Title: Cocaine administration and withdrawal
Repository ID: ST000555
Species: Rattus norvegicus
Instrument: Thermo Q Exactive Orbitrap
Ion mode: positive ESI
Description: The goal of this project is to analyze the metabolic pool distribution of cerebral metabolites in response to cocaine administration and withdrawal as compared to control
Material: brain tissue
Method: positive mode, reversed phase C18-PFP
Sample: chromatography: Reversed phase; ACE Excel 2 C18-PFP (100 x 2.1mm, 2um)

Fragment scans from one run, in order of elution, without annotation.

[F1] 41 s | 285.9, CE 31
268.1 <1.00>

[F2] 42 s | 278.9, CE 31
243.1 <0.15> / 260.9 <1.00>

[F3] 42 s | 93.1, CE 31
57.1 <0.08> / 75.2 <1.00>

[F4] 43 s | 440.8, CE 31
225.1 <0.05> / 261.0 <0.80> / 278.9 <0.66> / 324.4 <0.04> / 325.0 <0.37> / 342.7 <0.07> / 422.3 <0.23> / 422.9 <1.00>

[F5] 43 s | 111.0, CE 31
55.2 <0.20> / 57.0 <0.03> / 65.1 <0.06> / 67.0 <0.26> / 68.2 <0.42> / 69.2 <0.99> / 81.3 <0.20> / 82.2 <0.67> / 83.0 <1.00> / 84.3 <0.30> / 93.2 <0.99> / 94.2 <0.18> / 95.1 <0.14> / 101.1 <0.18> / 111.2 <0.25>

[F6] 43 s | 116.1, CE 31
70.1 <1.00>

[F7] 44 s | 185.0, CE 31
75.1 <0.05> / 86.2 <0.07> / 93.1 <1.00>

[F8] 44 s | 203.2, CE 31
70.1 <0.05> / 88.1 <0.38> / 115.1 <0.05> / 116.1 <0.57> / 133.1 <0.06> / 158.1 <1.00> / 159.1 <0.07> / 172.1 <0.11> / 185.1 <0.05> / 186.2 <0.03>

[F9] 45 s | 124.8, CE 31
57.3 <0.08> / 58.1 <0.04> / 68.0 <0.13> / 69.1 <0.35> / 79.1 <0.09> / 80.0 <0.07> / 81.2 <0.30> / 82.2 <0.31> / 83.0 <0.07> / 93.1 <0.06> / 96.2 <0.28> / 97.2 <1.00> / 106.2 <0.32> / 107.2 <0.54> / 108.0 <0.09> / 109.0 <0.12> / 125.1 <0.15>

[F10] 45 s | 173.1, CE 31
99.1 <1.00>

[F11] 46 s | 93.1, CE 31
57.1 <0.07> / 75.2 <1.00>

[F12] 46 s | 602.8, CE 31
261.0 <0.12> / 278.7 <0.04> / 324.9 <0.82> / 342.8 <0.06> / 422.9 <0.25> / 440.9 <0.09> / 486.0 <0.23> / 486.8 <1.00> / 503.8 <0.11> / 504.6 <0.35> / 584.9 <0.26>
